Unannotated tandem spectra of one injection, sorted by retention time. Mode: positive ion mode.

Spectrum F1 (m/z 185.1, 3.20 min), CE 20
- 126.1:100
- 100.1:59

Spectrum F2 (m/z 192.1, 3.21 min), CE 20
- 130.1:21
- 128.1:100
- 108.1:17

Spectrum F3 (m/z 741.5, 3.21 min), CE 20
- 333.2:20
- 191.1:36
- 177.1:22
- 147.1:38
- 145.1:21
- 133.1:70
- 117.1:21
- 103.1:43
- 101.1:21
- 89.1:100

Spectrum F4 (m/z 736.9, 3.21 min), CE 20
- 301.1:22
- 191.1:25
- 177.1:25
- 147.1:41
- 133.1:66
- 103.1:44
- 101.1:19
- 101.1:21
- 89.1:100
- 87.0:19

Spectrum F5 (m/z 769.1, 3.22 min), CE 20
- 357.3:29
- 333.2:31
- 191.1:36
- 177.1:33
- 147.1:39
- 133.1:55
- 103.1:54
- 101.1:26
- 89.1:100
- 87.0:24

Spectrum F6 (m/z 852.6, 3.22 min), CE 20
- 577.5:53
- 576.5:46
- 575.5:100
- 459.3:54
- 361.3:22
- 287.2:34
- 147.1:24
- 133.1:39
- 103.1:24
- 89.1:41

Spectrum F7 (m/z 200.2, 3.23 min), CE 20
- 184.1:100

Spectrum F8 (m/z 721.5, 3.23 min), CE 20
- 333.2:38
- 177.1:24
- 147.1:33
- 133.1:62
- 117.1:20
- 103.1:48
- 101.1:19
- 101.1:25
- 89.1:100
- 87.0:18

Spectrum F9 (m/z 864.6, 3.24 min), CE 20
- 603.5:46
- 147.1:62
- 133.1:87
- 131.1:36
- 103.1:73
- 101.1:43
- 89.1:100
- 87.1:34
- 87.0:38

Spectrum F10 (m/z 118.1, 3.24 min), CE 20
- 72.1:100

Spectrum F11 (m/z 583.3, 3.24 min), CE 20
- 583.3:100
- 581.3:21
- 295.1:13

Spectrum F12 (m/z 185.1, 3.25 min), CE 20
- 185.1:9
- 143.1:12
- 127.1:7
- 126.1:100
- 125.1:12
- 100.1:13
- 98.1:41

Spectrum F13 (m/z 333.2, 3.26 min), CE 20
- 333.2:100
- 315.1:25
- 301.1:16
- 255.1:19
- 190.1:14
- 174.1:24
- 162.1:18
- 148.1:13
- 136.1:20
- 96.0:13

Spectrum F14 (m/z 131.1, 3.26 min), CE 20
- 86.1:100

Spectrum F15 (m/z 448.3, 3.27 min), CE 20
- 448.3:100
- 417.2:30
- 416.3:33
- 413.3:28
- 411.2:21
- 355.3:31
- 337.3:58
- 309.3:50
- 263.2:25
- 243.2:21

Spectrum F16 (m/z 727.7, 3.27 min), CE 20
- 334.2:25
- 333.2:100
- 191.1:36
- 177.1:30
- 147.1:30
- 145.1:23
- 133.1:77
- 103.1:49
- 89.1:92
- 87.1:28

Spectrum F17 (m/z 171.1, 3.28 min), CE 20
- 153.1:100
- 135.1:52
- 125.1:60
- 107.1:90
- 93.1:53
- 79.1:56

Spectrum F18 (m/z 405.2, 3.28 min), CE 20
- 257.2:100
- 229.1:30
- 137.1:28
- 135.1:22

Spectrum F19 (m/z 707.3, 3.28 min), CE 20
- 315.1:48
- 191.1:44
- 147.1:43
- 133.1:78
- 115.1:19
- 103.1:57
- 101.1:21
- 101.1:20
- 89.1:100
- 87.1:29

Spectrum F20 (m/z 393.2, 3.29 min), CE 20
- 377.3:18
- 376.3:100
- 229.2:26
- 155.0:21

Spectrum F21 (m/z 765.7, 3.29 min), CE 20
- 357.3:20
- 334.2:18
- 333.2:100
- 191.1:19
- 147.1:32
- 133.1:41
- 103.1:38
- 101.1:15
- 89.1:72
- 87.1:16

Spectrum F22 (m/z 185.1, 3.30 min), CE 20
- 185.1:9
- 143.1:11
- 127.1:9
- 126.1:100
- 125.1:12
- 100.1:10
- 98.1:36
- 70.1:4

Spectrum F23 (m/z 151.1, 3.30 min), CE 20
- 89.1:100

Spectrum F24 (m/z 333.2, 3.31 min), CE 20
- 333.2:100
- 315.1:26
- 231.1:9
- 216.1:12
- 191.1:7
- 190.1:11
- 174.1:16
- 162.1:11
- 138.1:9
- 136.1:10

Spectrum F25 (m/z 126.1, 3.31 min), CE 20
- 126.1:100
- 98.1:97
- 70.1:41

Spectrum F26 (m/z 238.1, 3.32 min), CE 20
- 238.1:100
- 134.1:88
- 120.1:40
- 107.1:59
- 88.0:53

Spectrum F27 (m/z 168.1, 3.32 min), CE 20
- 153.1:6
- 151.1:29
- 133.1:5
- 107.1:5
- 107.1:6
- 93.1:7
- 89.1:100

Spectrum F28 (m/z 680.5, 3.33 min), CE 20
- 664.5:33
- 663.5:89
- 191.1:28
- 177.1:17
- 147.1:28
- 133.1:48
- 103.1:42
- 89.1:100
- 87.1:20
- 87.0:17

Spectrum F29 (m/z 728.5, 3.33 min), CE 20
- 334.2:38
- 333.2:74
- 205.1:18
- 191.1:27
- 177.1:21
- 147.1:40
- 133.1:54
- 103.1:54
- 89.1:100
- 87.1:18

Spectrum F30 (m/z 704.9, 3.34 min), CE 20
- 333.1:25
- 315.1:43
- 191.1:29
- 177.1:31
- 147.1:35
- 133.1:55
- 103.1:57
- 101.1:35
- 101.1:28
- 89.1:100

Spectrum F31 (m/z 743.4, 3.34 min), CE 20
- 334.2:26
- 333.2:100
- 191.1:16
- 177.1:13
- 147.1:22
- 133.1:37
- 103.1:26
- 101.1:11
- 89.1:74
- 87.0:11

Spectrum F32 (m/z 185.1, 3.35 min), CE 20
- 185.1:9
- 143.1:12
- 127.1:8
- 126.1:100
- 125.1:11
- 100.1:8
- 98.1:37
- 70.1:4

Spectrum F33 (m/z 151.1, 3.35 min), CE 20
- 89.1:100

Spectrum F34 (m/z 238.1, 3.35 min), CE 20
- 238.1:94
- 192.1:23
- 151.1:13
- 146.1:11
- 145.1:12
- 134.1:100
- 119.1:17
- 107.1:36
- 88.0:28
- 86.0:13

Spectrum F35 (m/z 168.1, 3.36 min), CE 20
- 151.1:23
- 133.1:7
- 107.1:5
- 90.1:5
- 89.1:100

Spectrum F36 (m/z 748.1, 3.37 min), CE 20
- 748.5:21
- 333.2:36
- 315.1:21
- 191.1:22
- 177.1:26
- 147.1:41
- 133.1:83
- 103.1:64
- 89.1:100
- 87.1:23

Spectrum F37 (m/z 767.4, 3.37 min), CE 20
- 334.2:22
- 333.2:100
- 191.1:6
- 177.1:8
- 147.1:11
- 145.1:5
- 133.1:24
- 103.1:13
- 89.1:27
- 87.1:7

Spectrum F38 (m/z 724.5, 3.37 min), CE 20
- 334.2:19
- 333.2:100
- 315.1:9
- 191.1:9
- 147.1:22
- 133.1:25
- 103.1:20
- 101.1:10
- 89.1:41
- 87.1:10

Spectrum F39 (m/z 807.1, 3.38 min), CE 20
- 393.2:36
- 191.1:36
- 177.1:32
- 147.1:38
- 133.1:100
- 129.1:24
- 103.1:41
- 101.1:23
- 89.1:89
- 87.1:31

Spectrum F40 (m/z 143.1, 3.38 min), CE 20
- 126.1:100
- 98.1:52

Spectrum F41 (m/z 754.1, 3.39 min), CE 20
- 333.2:26
- 191.1:37
- 177.1:28
- 147.1:59
- 133.1:73
- 117.1:23
- 103.1:68
- 101.1:23
- 101.1:26
- 89.1:100

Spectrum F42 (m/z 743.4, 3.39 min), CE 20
- 334.2:22
- 333.2:100
- 177.1:15
- 147.1:18
- 133.1:27
- 117.1:11
- 103.1:23
- 101.1:10
- 89.1:44
- 87.1:8

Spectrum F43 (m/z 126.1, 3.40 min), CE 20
- 126.1:100
- 98.1:71
- 70.1:31
- 69.0:33

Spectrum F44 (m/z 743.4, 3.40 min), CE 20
- 334.2:18
- 333.2:100
- 191.1:9
- 177.1:11
- 147.1:15
- 133.1:27
- 103.1:21
- 101.1:7
- 89.1:35
- 87.1:7

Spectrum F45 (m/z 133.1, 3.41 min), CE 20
- 86.1:100

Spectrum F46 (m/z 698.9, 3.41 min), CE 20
- 333.2:30
- 238.1:38
- 191.1:31
- 177.1:30
- 159.1:24
- 147.1:44
- 133.1:68
- 103.1:46
- 89.1:100
- 87.0:25

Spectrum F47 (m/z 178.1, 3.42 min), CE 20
- 114.1:100

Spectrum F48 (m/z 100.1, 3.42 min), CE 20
- 100.1:100

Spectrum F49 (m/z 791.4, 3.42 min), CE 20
- 334.2:18
- 333.2:100
- 191.1:11
- 177.1:11
- 147.1:25
- 133.1:34
- 131.1:8
- 115.1:11
- 103.1:21
- 89.1:42

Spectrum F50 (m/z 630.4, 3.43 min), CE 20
- 239.1:16
- 238.1:100
- 147.1:10
- 133.1:9
- 103.1:9
- 89.1:12

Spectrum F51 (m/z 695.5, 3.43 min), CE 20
- 333.2:28
- 238.1:50
- 191.1:28
- 177.1:23
- 147.1:38
- 133.1:84
- 103.1:60
- 101.1:18
- 89.1:100

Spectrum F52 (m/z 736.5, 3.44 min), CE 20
- 333.2:42
- 191.1:23
- 177.1:26
- 147.1:49
- 133.1:90
- 103.1:66
- 101.1:30
- 101.1:20
- 89.1:100
- 87.0:18

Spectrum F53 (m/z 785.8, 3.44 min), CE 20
- 785.6:33
- 375.3:31
- 358.3:28
- 357.3:100
- 333.1:24
- 177.1:20
- 147.1:41
- 133.1:58
- 103.1:56
- 89.1:90

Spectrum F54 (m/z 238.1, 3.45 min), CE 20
- 238.1:88
- 192.1:21
- 145.1:15
- 134.1:100
- 119.1:17
- 107.1:26
- 88.0:38
- 87.0:10
- 86.0:13
- 70.0:11

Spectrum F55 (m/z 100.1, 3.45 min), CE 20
- 100.1:100

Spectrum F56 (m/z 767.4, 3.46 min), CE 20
- 334.2:20
- 333.2:100
- 191.1:7
- 177.1:5
- 147.1:8
- 133.1:12
- 115.1:5
- 103.1:12
- 89.1:20
- 87.0:5

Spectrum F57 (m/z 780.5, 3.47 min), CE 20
- 333.2:100
- 191.1:24
- 177.1:20
- 147.1:36
- 133.1:57
- 117.1:20
- 115.1:21
- 103.1:57
- 101.1:20
- 89.1:89

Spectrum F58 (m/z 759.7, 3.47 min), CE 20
- 191.1:29
- 177.1:32
- 147.1:44
- 133.1:76
- 117.1:20
- 103.1:70
- 101.1:23
- 89.1:100
- 87.1:28
- 87.0:25

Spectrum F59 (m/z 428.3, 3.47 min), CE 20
- 394.2:16
- 393.2:67
- 314.3:18
- 313.3:100
- 311.3:10
- 155.0:37
- 119.1:13
- 103.0:10
- 99.0:12
- 71.1:11

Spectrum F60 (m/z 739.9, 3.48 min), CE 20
- 334.2:11
- 333.2:100
- 191.1:11
- 177.1:8
- 147.1:11
- 133.1:29
- 103.1:22
- 101.1:8
- 89.1:38
- 87.1:8

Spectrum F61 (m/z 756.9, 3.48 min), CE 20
- 333.2:20
- 191.1:28
- 177.1:37
- 147.1:44
- 145.1:20
- 133.1:85
- 103.1:67
- 101.1:28
- 89.1:100
- 87.0:27

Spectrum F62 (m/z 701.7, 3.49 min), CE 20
- 333.2:40
- 238.1:37
- 191.1:33
- 177.1:27
- 147.1:45
- 133.1:75
- 103.1:65
- 101.1:34
- 101.1:29
- 89.1:100

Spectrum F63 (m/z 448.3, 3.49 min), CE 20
- 448.3:100
- 430.3:14
- 417.2:28
- 416.3:15
- 373.3:13
- 355.3:33
- 337.3:64
- 309.3:38
- 263.2:17
- 155.0:16

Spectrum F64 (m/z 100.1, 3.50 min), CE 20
- 100.1:100
- 82.1:5

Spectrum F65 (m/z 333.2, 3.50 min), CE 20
- 333.2:100
- 315.1:19
- 216.1:14
- 215.1:9
- 191.1:18
- 190.1:14
- 174.1:16
- 148.1:11
- 136.1:15
- 96.0:9

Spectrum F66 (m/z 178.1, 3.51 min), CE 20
- 114.1:100
- 100.1:35
- 71.1:7

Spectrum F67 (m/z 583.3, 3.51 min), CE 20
- 583.3:100
- 581.2:24
- 333.2:8
- 297.1:10
- 295.1:13
- 238.1:12
- 100.1:7

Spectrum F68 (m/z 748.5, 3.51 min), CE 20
- 333.2:25
- 238.1:24
- 191.1:19
- 177.1:18
- 159.1:19
- 147.1:38
- 133.1:43
- 103.1:46
- 89.1:100
- 87.0:22

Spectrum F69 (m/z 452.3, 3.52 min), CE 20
- 419.3:28
- 417.2:40
- 339.3:45
- 338.3:22
- 337.3:100
- 263.2:38
- 173.0:14
- 155.0:57
- 99.0:18
- 95.1:17

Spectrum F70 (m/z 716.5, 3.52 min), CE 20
- 333.2:28
- 205.2:19
- 191.1:28
- 177.1:22
- 147.1:33
- 133.1:74
- 103.1:55
- 101.1:18
- 101.1:17
- 89.1:100

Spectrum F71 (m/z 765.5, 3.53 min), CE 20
- 763.5:6
- 334.2:15
- 333.2:100
- 177.1:7
- 147.1:10
- 133.1:18
- 103.1:14
- 101.1:6
- 89.1:23
- 87.0:7

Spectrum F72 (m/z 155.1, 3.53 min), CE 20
- 128.1:56
- 109.1:100
- 100.1:70
- 82.1:23

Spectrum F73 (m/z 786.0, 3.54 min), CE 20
- 357.3:66
- 333.2:39
- 191.1:38
- 177.1:22
- 147.1:37
- 133.1:59
- 103.1:62
- 101.1:25
- 101.1:19
- 89.1:100

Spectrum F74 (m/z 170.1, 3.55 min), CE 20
- 153.1:23
- 151.1:28
- 135.1:21
- 107.1:51
- 93.1:31
- 89.1:100
- 86.1:47
- 79.1:36

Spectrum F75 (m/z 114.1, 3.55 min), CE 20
- 114.1:100
- 114.1:75

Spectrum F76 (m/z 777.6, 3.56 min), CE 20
- 333.2:63
- 191.1:27
- 177.1:31
- 147.1:42
- 145.1:28
- 133.1:70
- 103.1:59
- 101.1:23
- 89.1:100
- 87.1:23

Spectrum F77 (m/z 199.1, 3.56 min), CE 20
- 101.1:5
- 100.1:100

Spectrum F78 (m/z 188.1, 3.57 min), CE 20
- 170.1:36
- 130.1:50
- 127.1:100
- 101.1:38
- 100.1:50
- 99.1:45
- 98.1:39

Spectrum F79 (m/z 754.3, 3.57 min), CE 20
- 333.2:22
- 191.1:18
- 177.1:26
- 159.1:22
- 147.1:40
- 145.1:16
- 133.1:58
- 103.1:60
- 101.1:17
- 89.1:100

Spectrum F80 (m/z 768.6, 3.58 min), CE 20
- 334.2:19
- 333.2:100
- 191.1:8
- 177.1:6
- 147.1:8
- 133.1:12
- 103.1:14
- 101.1:5
- 89.1:22
- 87.1:5

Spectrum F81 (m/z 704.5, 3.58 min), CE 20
- 238.1:29
- 191.1:23
- 177.1:22
- 147.1:31
- 133.1:72
- 103.1:76
- 101.1:22
- 101.1:23
- 89.1:100
- 87.0:20

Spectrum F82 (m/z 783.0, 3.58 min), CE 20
- 357.3:36
- 333.2:51
- 205.1:28
- 191.1:37
- 177.1:42
- 147.1:31
- 133.1:84
- 103.1:55
- 89.1:100
- 87.1:25

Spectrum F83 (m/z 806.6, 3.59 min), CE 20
- 393.2:52
- 191.1:31
- 147.1:31
- 133.1:65
- 117.1:25
- 115.1:26
- 103.1:49
- 101.1:25
- 101.1:23
- 89.1:100

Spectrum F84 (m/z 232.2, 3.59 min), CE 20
- 214.1:100
- 153.1:60

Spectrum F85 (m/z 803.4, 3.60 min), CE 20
- 803.6:47
- 393.2:74
- 191.1:23
- 147.1:36
- 145.1:23
- 133.1:58
- 117.1:26
- 115.1:23
- 103.1:55
- 89.1:100

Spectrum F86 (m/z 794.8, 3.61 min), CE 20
- 795.0:21
- 334.2:36
- 333.2:78
- 191.1:29
- 177.1:29
- 147.1:44
- 133.1:92
- 103.1:54
- 89.1:100
- 87.0:20

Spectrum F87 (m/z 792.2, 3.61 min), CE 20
- 334.2:25
- 333.2:100
- 191.1:12
- 177.1:19
- 159.1:13
- 147.1:25
- 133.1:49
- 103.1:30
- 101.1:14
- 89.1:76

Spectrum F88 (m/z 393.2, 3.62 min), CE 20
- 377.3:27
- 376.3:100
- 155.0:63
- 149.1:43

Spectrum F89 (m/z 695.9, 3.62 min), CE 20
- 333.2:19
- 238.1:59
- 191.1:28
- 177.1:25
- 147.1:27
- 133.1:66
- 103.1:61
- 89.1:100
- 87.0:19
- 73.0:20

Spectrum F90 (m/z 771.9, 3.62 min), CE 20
- 771.8:20
- 334.2:29
- 333.2:100
- 191.1:33
- 177.1:26
- 147.1:54
- 145.1:24
- 133.1:74
- 103.1:79
- 89.1:99

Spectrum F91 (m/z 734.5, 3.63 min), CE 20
- 238.1:16
- 205.1:20
- 191.1:25
- 177.1:22
- 147.1:41
- 133.1:78
- 103.1:47
- 101.1:19
- 89.1:100
- 87.1:20

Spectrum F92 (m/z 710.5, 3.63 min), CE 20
- 205.1:17
- 191.1:27
- 177.1:27
- 147.1:41
- 133.1:71
- 117.1:18
- 103.1:79
- 101.1:18
- 101.1:17
- 89.1:100

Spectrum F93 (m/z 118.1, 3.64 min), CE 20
- 72.1:100

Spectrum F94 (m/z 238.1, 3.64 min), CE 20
- 238.1:77
- 192.1:19
- 146.1:10
- 145.1:17
- 134.1:100
- 119.1:21
- 107.1:27
- 88.0:35
- 87.0:11
- 86.0:11

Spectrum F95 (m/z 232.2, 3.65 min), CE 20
- 214.2:100
- 196.1:50
- 107.1:18
- 97.1:22

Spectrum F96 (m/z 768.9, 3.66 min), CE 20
- 334.2:21
- 333.2:100
- 191.1:9
- 177.1:9
- 147.1:12
- 145.1:7
- 133.1:22
- 103.1:17
- 89.1:32
- 87.1:7

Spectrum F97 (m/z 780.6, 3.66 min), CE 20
- 333.2:29
- 191.1:25
- 177.1:26
- 147.1:39
- 145.1:23
- 133.1:53
- 115.1:20
- 103.1:62
- 89.1:100
- 87.1:18

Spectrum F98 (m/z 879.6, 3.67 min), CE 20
- 605.6:26
- 604.5:32
- 603.5:100
- 601.5:35
- 600.5:26
- 599.5:25
- 448.3:44
- 147.1:17
- 133.1:31
- 89.1:43

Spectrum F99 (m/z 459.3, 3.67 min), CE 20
- 427.3:100
- 257.2:59

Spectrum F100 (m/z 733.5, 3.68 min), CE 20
- 191.1:24
- 177.1:35
- 161.1:18
- 147.1:30
- 133.1:66
- 103.1:65
- 101.1:19
- 101.1:18
- 89.1:100
- 87.0:20

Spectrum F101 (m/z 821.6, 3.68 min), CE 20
- 333.2:27
- 191.1:43
- 177.1:41
- 159.1:30
- 147.1:67
- 133.1:88
- 103.1:88
- 101.1:26
- 89.1:100
- 87.1:39

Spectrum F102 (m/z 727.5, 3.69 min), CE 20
- 333.2:31
- 191.1:31
- 177.1:24
- 147.1:44
- 145.1:16
- 133.1:79
- 129.1:19
- 103.1:47
- 89.1:100
- 73.0:17

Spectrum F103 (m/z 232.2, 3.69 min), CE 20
- 215.2:16
- 214.1:100
- 196.1:35
- 125.1:12
- 124.1:6
- 107.1:8
- 97.1:14
- 83.1:11
- 79.1:7
- 67.1:8

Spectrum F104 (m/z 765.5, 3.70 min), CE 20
- 334.2:20
- 333.2:100
- 177.1:14
- 147.1:22
- 145.1:15
- 133.1:46
- 117.1:14
- 103.1:34
- 101.1:12
- 89.1:55

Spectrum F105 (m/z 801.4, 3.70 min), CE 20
- 393.2:80
- 313.3:25
- 191.1:31
- 177.1:33
- 147.1:55
- 133.1:85
- 103.1:61
- 101.1:29
- 89.1:100
- 87.1:30

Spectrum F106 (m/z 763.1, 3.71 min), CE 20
- 333.2:74
- 191.1:30
- 177.1:35
- 147.1:39
- 133.1:82
- 103.1:58
- 101.1:19
- 101.1:25
- 89.1:100
- 87.1:22

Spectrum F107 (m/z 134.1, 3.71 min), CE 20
- 134.1:100
- 86.1:89

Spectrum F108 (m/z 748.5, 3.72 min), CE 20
- 191.1:28
- 177.1:21
- 159.1:17
- 147.1:50
- 133.1:80
- 103.1:48
- 101.1:17
- 101.1:17
- 89.1:100
- 87.1:19

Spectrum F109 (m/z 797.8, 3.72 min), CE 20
- 205.1:20
- 191.1:27
- 177.1:27
- 159.1:21
- 147.1:37
- 145.1:18
- 133.1:59
- 115.1:18
- 103.1:49
- 89.1:100

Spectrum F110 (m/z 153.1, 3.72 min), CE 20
- 128.1:84
- 109.1:100
- 100.1:46
- 82.1:34
- 70.1:26

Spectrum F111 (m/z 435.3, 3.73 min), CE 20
- 417.3:63
- 399.2:41
- 339.3:63
- 337.3:92
- 263.2:49
- 229.1:80
- 155.0:100
- 119.1:36
- 99.0:36
- 95.1:41

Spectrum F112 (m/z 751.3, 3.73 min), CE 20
- 748.5:22
- 315.1:28
- 191.1:33
- 177.1:34
- 147.1:41
- 133.1:95
- 103.1:67
- 101.1:29
- 89.1:100
- 87.1:27

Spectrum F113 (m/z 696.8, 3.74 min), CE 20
- 238.1:35
- 191.1:19
- 177.1:19
- 147.1:32
- 133.1:58
- 103.1:49
- 101.1:14
- 101.1:14
- 89.1:100
- 87.0:12

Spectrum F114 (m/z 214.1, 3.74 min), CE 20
- 214.2:100

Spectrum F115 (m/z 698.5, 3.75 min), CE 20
- 238.1:38
- 191.1:25
- 177.1:25
- 147.1:38
- 133.1:63
- 103.1:58
- 101.1:23
- 89.1:100
- 87.1:20
- 87.0:17

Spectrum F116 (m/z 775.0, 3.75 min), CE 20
- 191.1:41
- 177.1:30
- 147.1:43
- 133.1:85
- 131.1:18
- 129.1:17
- 103.1:48
- 101.1:27
- 89.1:100
- 87.1:27

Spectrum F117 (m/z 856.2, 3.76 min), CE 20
- 578.5:48
- 577.5:100
- 576.5:31
- 448.3:54
- 177.1:30
- 147.1:62
- 133.1:89
- 103.1:55
- 101.1:29
- 89.1:96

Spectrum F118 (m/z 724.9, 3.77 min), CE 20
- 333.1:19
- 191.1:28
- 177.1:25
- 147.1:42
- 133.1:71
- 103.1:55
- 101.1:21
- 89.1:100
- 87.1:21
- 87.0:19

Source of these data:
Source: Homo sapiens
Mass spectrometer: Bruker Impact II QqTOF
Clinical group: compensated NAFLD-related cirrhosis
Method: HILIC; SeQuant ZIC-pHILIC Column; Bruker Impact II QqTOF
Material: serum
Run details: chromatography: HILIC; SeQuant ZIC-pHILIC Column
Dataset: Cirrhosis-related metabolomics study
Accession: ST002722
